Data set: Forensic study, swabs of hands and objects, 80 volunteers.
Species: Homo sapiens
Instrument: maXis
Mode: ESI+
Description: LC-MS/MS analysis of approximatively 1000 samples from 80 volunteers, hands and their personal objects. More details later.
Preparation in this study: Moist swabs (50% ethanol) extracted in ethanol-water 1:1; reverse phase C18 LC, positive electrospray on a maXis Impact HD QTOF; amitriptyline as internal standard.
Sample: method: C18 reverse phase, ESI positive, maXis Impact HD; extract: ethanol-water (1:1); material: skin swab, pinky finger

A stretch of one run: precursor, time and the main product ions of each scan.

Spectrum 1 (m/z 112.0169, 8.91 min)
strong (>30%): 87.944 88.002 96.861 97.011 97.081 98.007 99.945 100.965 101.009 109.013 110.016 112.019

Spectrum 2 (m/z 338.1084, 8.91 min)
strong (>30%): 95.087 113.982 140.959 151.092 183.043 198.184 200.862 223.095 251.235 254.183 272.881 276.694 292.202 298.326 319.272 333.736 336.181 338.106

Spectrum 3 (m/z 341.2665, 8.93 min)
strong (>30%): 90.980 93.072 119.060 144.053 174.981 205.045 217.090 219.195 296.295 303.155 339.337 341.266
medium (5-30%): 103.073 160.908 273.071 301.202 339.178 339.277

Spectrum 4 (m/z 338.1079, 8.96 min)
strong (>30%): 114.096 162.901 168.038 173.970 188.999 190.899 209.075 223.058 229.045 237.963 242.848 279.006 291.155 309.904 317.123 317.215 326.911 336.344

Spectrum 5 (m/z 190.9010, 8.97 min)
strong (>30%): 104.010 116.974 138.918 138.955 148.116 149.115 173.080 174.094 190.900

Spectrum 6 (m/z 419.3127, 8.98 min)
strong (>30%): 85.099 127.146 132.058 146.979 149.022 150.031 158.965 167.030 214.905 235.984 277.170 289.168 305.149 350.781 359.291 383.340 389.836 417.348

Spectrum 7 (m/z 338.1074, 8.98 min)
strong (>30%): 82.020 95.079 111.118 157.143 173.085 185.179 190.922 192.108 201.864 226.893 228.784 228.949 246.306 268.189 273.052 281.089 297.280 336.185

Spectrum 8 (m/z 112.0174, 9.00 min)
strong (>30%): 88.004 97.008 98.007 101.015 107.012 109.022 109.041 110.017
medium (5-30%): 89.002 98.962 99.947 100.012 100.957 106.015 108.974 109.989 112.014

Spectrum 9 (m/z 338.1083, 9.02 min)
strong (>30%): 93.072 98.994 125.091 135.121 183.188 187.178 190.911 201.040 207.074 218.942 268.847 297.750 299.956 301.763 302.799 319.876 320.203 334.154

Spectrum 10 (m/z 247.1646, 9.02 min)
strong (>30%): 107.971 117.976 124.084 134.973 152.133 158.965 163.910 188.994 196.110 219.976 247.164
medium (5-30%): 125.096 199.996 222.982 228.150

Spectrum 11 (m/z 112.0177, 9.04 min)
strong (>30%): 98.007 106.013 107.017 109.018 110.013
medium (5-30%): 74.946 78.999 88.005 97.010 100.014 100.957 101.009 101.944 105.886 107.887 112.016

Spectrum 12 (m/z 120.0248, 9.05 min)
strong (>30%): 102.089 114.983 115.962

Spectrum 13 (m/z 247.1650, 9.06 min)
strong (>30%): 100.078 124.087 125.093 162.909 164.904 184.212 188.988 190.997 205.000 205.131 229.093
medium (5-30%): 204.980 232.912

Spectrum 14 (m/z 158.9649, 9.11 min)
strong (>30%): 90.978 116.084 116.977 133.972 158.967
medium (5-30%): 117.955

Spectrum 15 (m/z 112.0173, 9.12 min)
strong (>30%): 88.005 97.009 98.007 99.004 100.011 101.009 106.015 109.021 110.013 112.017
medium (5-30%): 86.938 88.073 89.002 100.033 107.010

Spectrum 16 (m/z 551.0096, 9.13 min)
strong (>30%): 81.035 97.067 117.959 175.008 189.008 227.199 229.922 261.146 266.999 289.104 298.351 318.907 370.803 386.695 410.203 434.931 516.007 540.494

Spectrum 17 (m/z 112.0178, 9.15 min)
strong (>30%): 97.005 98.008 100.011 101.007 106.015 107.010 109.021 110.017
medium (5-30%): 88.007 98.962 100.904 100.958 101.959 107.877 108.007

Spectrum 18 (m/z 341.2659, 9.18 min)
strong (>30%): 90.975 115.977 151.959 220.015 240.249 305.219 339.108 341.268
medium (5-30%): 175.061 203.055 215.135 216.916 240.232 248.238 257.117 299.299 324.186 339.294

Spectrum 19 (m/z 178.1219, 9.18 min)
strong (>30%): 119.047 135.928 136.074 138.083 161.968 178.119

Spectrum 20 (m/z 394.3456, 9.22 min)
strong (>30%): 394.346
medium (5-30%): 90.978 134.092 166.165 168.036 168.067 172.111 190.020 190.050 251.212 295.138 315.214 327.980 336.257 341.806 353.769 379.303 380.352

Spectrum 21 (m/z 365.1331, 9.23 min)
strong (>30%): 83.084 89.062 90.978 151.070 156.974 158.962 165.925 168.039 184.886 226.944 233.149 250.878 323.899 335.176 347.267 352.137 365.136
medium (5-30%): 185.888

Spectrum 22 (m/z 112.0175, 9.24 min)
strong (>30%): 79.997 88.004 97.015 100.016 101.010 109.003 109.019
medium (5-30%): 101.029 110.022

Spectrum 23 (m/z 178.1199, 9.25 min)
strong (>30%): 91.056 119.043 120.086 122.099 126.959 143.956 161.969 171.950 178.121
medium (5-30%): 155.934 162.070

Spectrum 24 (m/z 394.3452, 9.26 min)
strong (>30%): 90.976 104.010 175.152 189.926 223.091 226.962 228.961 274.838 394.350
medium (5-30%): 133.083 152.015 290.197 294.118 323.255 327.037 328.012 350.178 391.132

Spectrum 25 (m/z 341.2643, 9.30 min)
strong (>30%): 104.996 156.951 196.946 216.932 339.297 341.264
medium (5-30%): 153.093 189.166 281.179 282.911 302.882 339.206 339.239 339.268

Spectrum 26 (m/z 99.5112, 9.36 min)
strong (>30%): 77.629 91.482 97.007 98.001 99.515

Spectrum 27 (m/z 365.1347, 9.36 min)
strong (>30%): 365.136
medium (5-30%): 90.977 147.998 158.966 181.949 184.888 197.091 226.952 228.117 229.081 252.879 261.068 265.031 296.020 299.071 299.157 303.225 307.268

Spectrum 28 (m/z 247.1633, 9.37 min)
strong (>30%): 107.966 124.085 165.111 181.974 191.065 205.014
medium (5-30%): 87.974 104.973 149.083 186.035 188.983 190.988 200.857 200.964 230.124

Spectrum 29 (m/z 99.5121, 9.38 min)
strong (>30%): 92.942 97.012

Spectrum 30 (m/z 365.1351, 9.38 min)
strong (>30%): 158.965 226.949 233.171 363.196 363.327 365.139
medium (5-30%): 161.040 184.882 184.900 186.990 188.112 227.958 237.103 243.100 297.939 333.860 347.320 360.875

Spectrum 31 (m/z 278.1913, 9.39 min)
strong (>30%): 90.975 148.935 184.887 203.078 204.087 207.037 208.898 216.921 218.104 223.130 238.894 251.128
medium (5-30%): 191.082 222.860 236.950 238.971

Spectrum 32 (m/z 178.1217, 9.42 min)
strong (>30%): 91.054 119.050 126.968 135.926 136.086 138.027 143.965 178.119

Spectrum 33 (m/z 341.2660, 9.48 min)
strong (>30%): 163.100 240.234 341.265
medium (5-30%): 100.110 107.970 174.937 185.000 212.997 245.150 278.957 305.243 316.189 339.114 339.202 339.297

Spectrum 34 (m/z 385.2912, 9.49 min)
strong (>30%): 82.946 131.050 160.010 172.110 181.958 182.892 213.026 230.000 269.858 317.938 324.332 383.274 383.317 385.293
medium (5-30%): 249.910 337.042 357.079 363.073

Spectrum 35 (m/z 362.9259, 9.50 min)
strong (>30%): 90.976 153.911 158.963 169.089 192.906 226.954 297.174 361.149 361.222 361.322 361.390
medium (5-30%): 109.101 138.134 138.869 161.103 195.098 252.870 296.873

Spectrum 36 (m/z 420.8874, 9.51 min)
strong (>30%): 80.942 107.065 216.925 218.918 226.954 227.955 229.976 233.086 283.153 284.814 286.108 295.087 320.293 352.698 352.912 377.335 419.278
medium (5-30%): 280.829

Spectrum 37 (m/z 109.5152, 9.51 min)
strong (>30%): 87.007 99.513
medium (5-30%): 80.938

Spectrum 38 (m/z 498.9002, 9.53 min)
strong (>30%): 155.065 191.069 226.955 229.076 269.040 332.953 496.365
medium (5-30%): 89.063 146.996 191.902 229.205 287.070 316.017 328.914 362.917 416.184 430.891 461.276

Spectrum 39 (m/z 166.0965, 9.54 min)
strong (>30%): 109.001 115.975 124.086 125.071 137.971 148.083
medium (5-30%): 80.953

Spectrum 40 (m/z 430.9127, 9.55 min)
strong (>30%): 158.965 226.951
medium (5-30%): 80.951 90.971 149.098 189.002 217.166 229.163 243.069 313.312 339.862 361.945 362.933 365.132 383.784 385.035 415.145 429.258

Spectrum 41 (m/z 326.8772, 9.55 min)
strong (>30%): 90.978 107.966 125.027 135.005 158.963 205.162 210.881 227.022 237.109 237.890 243.885 244.882 258.007 261.906 267.158 280.866 281.916 325.266

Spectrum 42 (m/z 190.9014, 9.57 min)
strong (>30%): 87.977 104.010 132.090 132.991 147.015 189.116

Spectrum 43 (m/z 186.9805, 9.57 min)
strong (>30%): 101.964 118.970 119.976 120.977 129.967 137.985 142.991 145.950 146.955 162.962 163.117 163.967 165.963 183.971
medium (5-30%): 114.956 117.959 170.117 181.976

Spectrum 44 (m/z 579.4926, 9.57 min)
strong (>30%): 579.490
medium (5-30%): 155.178 167.179 211.133 235.211 256.250 257.107 267.086 302.875 326.846 337.111 365.132 372.910 399.153 451.857 461.265 467.928 577.441

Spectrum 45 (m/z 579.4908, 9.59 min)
strong (>30%): 579.493
medium (5-30%): 200.846 208.895 210.994 216.929 217.075 226.944 231.123 236.093 268.091 286.090 327.245 338.075 370.435 375.772 398.978 446.200 577.456

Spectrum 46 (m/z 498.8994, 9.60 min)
strong (>30%): 90.975 159.013 184.883 190.894 226.955 254.877 497.298
medium (5-30%): 137.054 158.957 167.061 249.935 252.862 381.136 430.920 451.371 454.146 472.281 497.397

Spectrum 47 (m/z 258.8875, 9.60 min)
strong (>30%): 90.977 125.024 190.023 241.154
medium (5-30%): 79.887 81.074 104.012 199.125 201.144 237.880 257.133

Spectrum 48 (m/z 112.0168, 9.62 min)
strong (>30%): 100.018 100.949 109.011 110.012

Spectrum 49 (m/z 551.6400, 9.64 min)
strong (>30%): 168.028 190.889 227.247 234.149 280.885 285.814 292.297 346.779 352.843 381.256 384.953 416.970 418.994 480.805 482.292 483.821 534.586 537.452

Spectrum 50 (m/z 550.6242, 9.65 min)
strong (>30%): 550.625
medium (5-30%): 101.065 103.086 120.988 140.151 243.943 257.991 264.271 296.276 300.376 324.332 345.211 385.183 398.844 513.448 537.014 537.484 547.327

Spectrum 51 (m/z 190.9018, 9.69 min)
strong (>30%): 104.010 106.078 120.937 126.062 130.166 190.906
medium (5-30%): 133.067 134.973 147.010

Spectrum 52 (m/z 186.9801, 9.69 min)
strong (>30%): 101.962 117.974 118.974 119.975 129.974 144.959 145.952 146.055 150.955 163.964 164.968 181.813
medium (5-30%): 141.992

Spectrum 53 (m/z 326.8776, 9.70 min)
strong (>30%): 90.972 120.980 158.961 176.983 181.949 186.211 191.067 202.865 203.049 215.894 225.011 230.869 243.887 260.202 261.116 261.889 263.876 325.238

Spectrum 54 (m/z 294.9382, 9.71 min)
strong (>30%): 90.976 158.963 158.985 226.953
medium (5-30%): 91.868 92.982 98.958 147.013 160.977 226.993 227.137 227.196 252.128

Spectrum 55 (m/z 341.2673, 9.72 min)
strong (>30%): 240.240 341.267
medium (5-30%): 103.954 127.148 131.157 185.824 199.994 216.925 217.076 249.147 252.886 275.954 280.064 284.312 297.270 297.908 309.209 339.236

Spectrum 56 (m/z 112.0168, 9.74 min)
strong (>30%): 99.513 100.511 101.013 101.514

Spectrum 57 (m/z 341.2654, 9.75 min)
strong (>30%): 80.949 207.092 244.196 341.266
medium (5-30%): 206.880 211.934 216.923 226.948 238.219 252.876 272.964 273.184 279.160 296.284

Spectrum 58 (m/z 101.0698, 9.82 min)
strong (>30%): 101.072
weak (<5%): 79.590

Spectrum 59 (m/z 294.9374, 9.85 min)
strong (>30%): 90.977 158.961 226.950
medium (5-30%): 77.013 80.944 80.956 128.965 132.989 157.093 161.012 168.044 169.837 172.080 229.219 232.909 251.215 255.156 293.085

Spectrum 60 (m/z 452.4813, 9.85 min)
strong (>30%): 228.228 452.477
medium (5-30%): 138.908 158.960 180.905 200.212 216.923 226.947 232.894 249.903 284.907 336.841 384.091 384.196 385.163 450.194 450.263 450.409
